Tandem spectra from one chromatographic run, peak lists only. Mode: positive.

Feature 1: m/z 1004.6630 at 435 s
strong (>30%): 1004.6626
medium (5-30%): 758.5046 184.0781 461.2144 515.3287 566.3591 183.1466 1002.6702 605.3805 707.4481 507.3730 480.3433 703.4172 175.1407

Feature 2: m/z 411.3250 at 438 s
strong (>30%): 411.3246 147.1186 393.3132 131.0862 251.1778 157.1007 269.1891 145.1017 249.1625 215.1442 197.1333 185.1322 133.1022 183.1158

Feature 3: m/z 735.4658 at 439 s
strong (>30%): 647.3705 447.2343 563.3572 487.2639 263.1241 463.2668 223.1300 501.2772 577.3655 613.3749 333.2010 335.2206 559.2793 735.4685

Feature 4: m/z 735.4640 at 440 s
strong (>30%): 647.3750 487.2666 575.3554 648.3805 463.2643 447.2354
medium (5-30%): 335.2168 501.2791 557.3445 263.1249 223.1300 391.2436 613.3749 475.2650

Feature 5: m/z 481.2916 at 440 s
strong (>30%): 481.2906 355.2251
medium (5-30%): 356.2249
weak (<5%): 149.0591 249.1508 153.0882 147.1177 357.2326 451.2893

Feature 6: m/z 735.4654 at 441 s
strong (>30%): 487.2655 647.3776 575.3569 335.2174 447.2340 423.2323 557.3436 407.2410 391.2425 613.3746 648.3789 263.1256 207.1008 435.2368

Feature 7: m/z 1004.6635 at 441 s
strong (>30%): 1004.6682
medium (5-30%): 758.5098 759.5120 333.2068
weak (<5%): 195.0992 375.3012 145.1021 105.0716 271.1563 944.6376 189.0901 275.1945 605.3273 262.1455

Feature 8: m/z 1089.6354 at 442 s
strong (>30%): 1089.6405 666.6425 667.6395 931.5455
medium (5-30%): 899.5665 604.3642 683.4161 1055.6075 971.5656 347.1873 897.5105 251.1260 841.4801 932.5522

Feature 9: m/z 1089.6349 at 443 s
strong (>30%): 1089.6376 666.6472 667.3780 667.6476
medium (5-30%): 931.5363 615.3549 701.4265 1056.6431 419.1964 1055.6294 613.3470 659.4240 934.5436 933.5696

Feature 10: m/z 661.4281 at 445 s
strong (>30%): 501.3201 333.2027 317.2073 207.1021 502.3228 515.3327 661.4272 499.3430
medium (5-30%): 627.4216 573.3347 247.1317 335.2198 389.2309 516.3362

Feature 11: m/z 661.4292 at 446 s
strong (>30%): 317.2071 501.3166 333.2037 207.0964 195.1007 661.4230 318.2118 221.1138
medium (5-30%): 502.3135 499.3387 627.4246 279.1275 247.1286 233.1164

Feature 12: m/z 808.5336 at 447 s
strong (>30%): 599.5031 184.0745 352.1503 180.1376 491.3743 337.2736 600.5109
medium (5-30%): 492.3757 229.1431 278.1141 615.5016 487.2642 614.3846 334.1401

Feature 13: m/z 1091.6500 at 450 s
strong (>30%): 1091.6576 666.6401 1089.6331 667.6448 933.5505
medium (5-30%): 934.5510 641.3547 773.4515 701.3831 932.5617 1057.6407 645.3607 1045.6251 429.2311

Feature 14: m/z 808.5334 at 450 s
strong (>30%): 184.0730
medium (5-30%): 599.4993 491.3723 600.5050 180.1372 337.2676 615.5042 229.1410 185.0761 492.3812
weak (<5%): 352.1500 395.2397 121.0998

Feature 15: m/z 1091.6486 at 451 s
strong (>30%): 1091.6526 666.6464 1057.6489
medium (5-30%): 1089.6228 667.6394 603.3452 901.5510 601.3325 443.2410 331.1905 932.5439 629.3788 733.4330 933.5345

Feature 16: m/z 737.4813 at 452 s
strong (>30%): 737.4824 573.3400 223.1313 475.2659 263.1241 211.0570 423.2383 349.1623 333.2018 517.3521 607.3417 461.2489 577.3694 183.0994

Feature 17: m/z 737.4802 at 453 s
strong (>30%): 737.4800 577.3700 423.2357 223.1304 263.1256 211.0595 207.0981 435.2398 335.1475 573.3367 322.1349 407.2376 607.3489 323.1467

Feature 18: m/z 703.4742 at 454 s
strong (>30%): 615.3852 391.2427 335.2221 463.2657 616.3894 703.4777
medium (5-30%): 575.3581 685.4545 392.2475 686.4684 209.1135 323.1413 261.2585 295.1505

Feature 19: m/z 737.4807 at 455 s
strong (>30%): 447.2345 461.2513 737.4810 607.3459 577.3740
medium (5-30%): 573.3400 448.2377 263.1251 207.0997 335.1462 559.3637 435.2335 423.2329 445.2526

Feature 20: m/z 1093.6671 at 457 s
strong (>30%): 1093.6710
medium (5-30%): 1091.6510 933.5587 251.1265 616.3514 1005.5776 1059.6473 701.4142 389.2327 787.4482 771.4654 575.3198 629.3723 641.3677

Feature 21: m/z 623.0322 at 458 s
strong (>30%): 540.0056 623.0314 477.9880 558.0174
medium (5-30%): 393.9699 475.9927 455.9876 415.9727 413.9763 541.0115 351.9586 331.9506 457.9844 289.9445

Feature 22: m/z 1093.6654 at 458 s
strong (>30%): 1093.6665
medium (5-30%): 1091.6493 933.5536 934.5560 666.6393 181.0472 1059.6509 503.2628 947.5681 389.2287 531.3214 589.3339 1005.5766 727.4484

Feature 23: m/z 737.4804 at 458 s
strong (>30%): 447.2364 605.3293 461.2513 606.3292 573.3378 737.4788 577.3622
medium (5-30%): 435.2348 421.2255 735.4615 263.1257 607.3446 487.2682 488.2690

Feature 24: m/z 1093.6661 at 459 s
strong (>30%): 1093.6659
medium (5-30%): 1091.6506 933.5560 1059.6521 1005.5807 934.5529 1060.6685 931.5801 333.2034 641.3746 587.3563 773.4426 627.3556 615.3513

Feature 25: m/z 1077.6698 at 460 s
strong (>30%): 1077.6698 1075.6555
medium (5-30%): 1074.6473 1073.6460 757.4464 917.5588 918.5587 989.5920 753.4545 933.5533 1043.6649 405.2247 645.3719 915.5734

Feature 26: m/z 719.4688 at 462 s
strong (>30%): 589.3405 447.2357 559.3536 577.5212 319.2236 211.0574 719.4688 590.3401 531.2882 631.3790 223.1319 573.3823 263.1267 578.5244

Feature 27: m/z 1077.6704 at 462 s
strong (>30%): 1077.6719 1075.6476
medium (5-30%): 918.5688 917.5532 645.3527 771.4594 603.3482 713.4312 757.4349 772.4758 755.4664 461.2442 615.3576 333.2029

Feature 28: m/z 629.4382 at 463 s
strong (>30%): 335.2201 629.4366
medium (5-30%): 336.2262 317.2137 333.1987 319.2150 109.0986 247.1272
weak (<5%): 195.0997 205.1223 197.1296 627.4345

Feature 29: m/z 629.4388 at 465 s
strong (>30%): 335.2173 629.4378
medium (5-30%): 317.2081 336.2220 195.0982
weak (<5%): 333.1911 627.4171

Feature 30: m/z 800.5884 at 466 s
strong (>30%): 474.3782 748.5727 732.5793 236.1476 749.5782
medium (5-30%): 184.0710 475.3811 733.5751 628.4780 456.3673 750.5842 510.3398 766.5753 640.4794

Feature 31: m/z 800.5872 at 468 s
strong (>30%): 474.3783 236.1477 732.5746 748.5729 749.5795 475.3792
medium (5-30%): 628.4791 733.5836 730.5627 456.3670 666.4927 750.5726 492.3318 640.4780

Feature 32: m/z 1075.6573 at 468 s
strong (>30%): 1075.6530 1073.6453
medium (5-30%): 903.5609 615.3453 915.5322 725.4159 603.3462 743.4393 727.4220 683.3802 713.4232 857.5048 333.2041 729.4108

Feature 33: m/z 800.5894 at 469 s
strong (>30%): 474.3786 236.1491 732.5764 749.5801 628.4755
medium (5-30%): 748.5743 475.3806 456.3712 640.4794 733.5826 730.5671 510.3429 666.4899 654.4904

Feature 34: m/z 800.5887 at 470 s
strong (>30%): 474.3773 236.1488 640.4785 748.5729 732.5785 475.3803
medium (5-30%): 749.5750 641.4786 654.4934 456.3674 628.4788 800.5897 733.5818 766.5852

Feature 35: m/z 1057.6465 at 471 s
strong (>30%): 1057.6497 629.3649 557.3365 901.5695 899.5480 333.2070 867.5571 739.4316 713.4033 347.1823 771.4511 547.3155 795.4767 655.3731

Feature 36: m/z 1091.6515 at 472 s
strong (>30%): 1091.6583 589.3340 666.6492 933.5603 667.6411 615.3561 601.3271 603.3481 643.3829 801.4772 815.4974 417.2235
medium (5-30%): 405.2239 629.3611

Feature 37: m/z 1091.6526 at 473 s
strong (>30%): 1091.6456 666.6409 667.6447 761.4499 589.3358 603.3403 601.3304
medium (5-30%): 643.3683 711.4305 933.5547 631.3480 389.2298 801.4817 713.4518

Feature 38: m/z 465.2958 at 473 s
strong (>30%): 465.2943 357.2400
medium (5-30%): 358.2415
weak (<5%): 398.2648 140.0717 109.0982 155.1059 168.0631 187.1498 95.0840 181.0897 243.1348 273.1883 177.0895

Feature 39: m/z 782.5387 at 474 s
strong (>30%): 184.0733 201.0362 782.5411 203.0530 390.2957 320.2556
medium (5-30%): 612.3708 404.3116 554.3330 313.1256 185.0422 202.0449 312.1185 764.5278

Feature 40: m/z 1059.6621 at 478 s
strong (>30%): 1059.6633 901.5640
medium (5-30%): 971.5783 557.3375 813.4769 629.3710 643.3757 867.5578 573.3447 902.5701 755.4642 973.5842 589.3334 1057.6544

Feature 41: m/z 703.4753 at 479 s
strong (>30%): 615.3866 527.2973 335.2199 463.2674 616.3907 597.3744 391.2424 303.1602 528.2958
medium (5-30%): 475.2678 445.2567 486.2960 211.0563 223.1293

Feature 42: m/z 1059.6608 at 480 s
strong (>30%): 1059.6617 901.5690 589.3344 813.4833 902.5726
medium (5-30%): 741.4454 867.5588 629.3648 814.4763 971.5641 755.4597 573.3383 1013.6175 715.4393

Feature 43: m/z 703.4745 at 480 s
strong (>30%): 615.3807 463.2637 487.2712 335.2164 527.2953 597.3762 475.2667 223.1311 502.3703 247.1318 391.2463 575.3610 311.1473 317.2053

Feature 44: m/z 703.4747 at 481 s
strong (>30%): 487.2653 463.2667 575.3575
medium (5-30%): 615.3856 335.2147 263.1226 488.2672 184.0722 557.3500 576.3620 223.1300 295.1518 207.0975 211.0571

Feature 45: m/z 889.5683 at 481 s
strong (>30%): 801.4727 335.2184 889.5690 577.3328 559.3211 711.4350 561.3531
medium (5-30%): 729.4448 309.1245 601.3391 759.4262 802.4911 727.4415 559.3478

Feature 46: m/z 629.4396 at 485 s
strong (>30%): 541.3502 317.2072 247.1305 335.2195 542.3535
medium (5-30%): 318.2114 233.1158 629.4424 291.1173 501.3165 500.3466 611.4316 375.2168 389.2295

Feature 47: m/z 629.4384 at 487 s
strong (>30%): 541.3497 317.2079 247.1295 335.2181 542.3531
medium (5-30%): 501.3159 305.1336 318.2127 261.1463 629.4395 207.0993 611.4338 389.2287 233.1153

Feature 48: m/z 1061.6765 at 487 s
strong (>30%): 1061.6757 973.5887 1059.6663 974.5950
medium (5-30%): 901.5650 813.4843 629.3627 903.5735 975.5904 741.4543 333.2045 601.3593 335.2202 643.3801

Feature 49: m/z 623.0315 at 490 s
strong (>30%): 623.0314 540.0068 477.9899 558.0165
medium (5-30%): 475.9942 393.9704 455.9865 620.7059 415.9726 541.0098 413.9772 331.9529 289.9416 351.9626

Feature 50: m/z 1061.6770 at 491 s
strong (>30%): 1061.6761 973.5865
medium (5-30%): 974.5897 901.5704 903.5820 741.4552 603.3536 902.5681 755.4682 589.3355 715.4398 739.4663 813.4767 587.3526

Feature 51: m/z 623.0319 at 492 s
strong (>30%): 540.0058 623.0336 477.9885 558.0181
medium (5-30%): 475.9934 393.9699 455.9879 413.9784 415.9708 331.9538 620.7094 541.0080 351.9601 289.9429

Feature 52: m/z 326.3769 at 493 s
strong (>30%): 326.3762
medium (5-30%): 95.0879 285.2782 256.2609 201.1820 111.1157 121.1055 125.0980 109.1027 257.2654 103.0789 176.1278 203.1155 149.1362

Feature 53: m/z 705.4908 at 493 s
strong (>30%): 487.2658 575.3551 617.4020 463.2665
medium (5-30%): 557.3442 488.2688 576.3602 618.4034 263.1252 423.2347 475.2657 335.2188 207.0998 435.2329

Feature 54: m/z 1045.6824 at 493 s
strong (>30%): 1045.6832 957.5884
medium (5-30%): 958.5999 1043.6710 885.5692 741.4512 755.4736 797.4806 333.2024 883.5739 886.5669 887.5887 743.4640 587.3565

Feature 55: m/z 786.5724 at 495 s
strong (>30%): 184.0729 280.2626
medium (5-30%): 138.0924 281.2647 290.2463 274.2531 257.2276 273.2215 263.2352 588.4985 275.2385 554.4924 245.2267 308.2563

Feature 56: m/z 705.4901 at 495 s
strong (>30%): 447.2332 575.3569 487.2650 423.2376 263.1255 435.2368 557.3411 335.2149 184.0736 577.3736 267.1209
medium (5-30%): 576.3540 207.0980 463.2618

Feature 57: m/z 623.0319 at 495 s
strong (>30%): 540.0074 623.0328 477.9895 558.0164
medium (5-30%): 455.9864 475.9930 393.9693 620.7063 413.9750 415.9717 541.0088 331.9511 351.9619 289.9436

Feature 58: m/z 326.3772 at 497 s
strong (>30%): 326.3765 284.3306
medium (5-30%): 324.3315 285.3370 119.0848 107.0946 139.1200 212.1352 280.2727 158.1465 183.1367 147.1103 285.2773 202.0988

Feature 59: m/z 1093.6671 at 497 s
strong (>30%): 1093.6677 921.5507 589.3290 661.3561 449.2490 293.1314 577.3369 253.0702 431.2385 615.3474 601.3389 393.2335 349.1990 749.4592

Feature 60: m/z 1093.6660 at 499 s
strong (>30%): 1093.6646 921.5529 577.3343 749.4432
medium (5-30%): 645.3677 365.1556 417.2270 591.3530 561.3356 265.1380 922.5677 631.3665 589.3289 603.3450

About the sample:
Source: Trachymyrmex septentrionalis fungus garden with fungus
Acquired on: maXis
Method: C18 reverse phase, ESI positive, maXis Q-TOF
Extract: dichloromethane-methanol 2:1
Strain: JKS1884
Material: fungus garden
Study: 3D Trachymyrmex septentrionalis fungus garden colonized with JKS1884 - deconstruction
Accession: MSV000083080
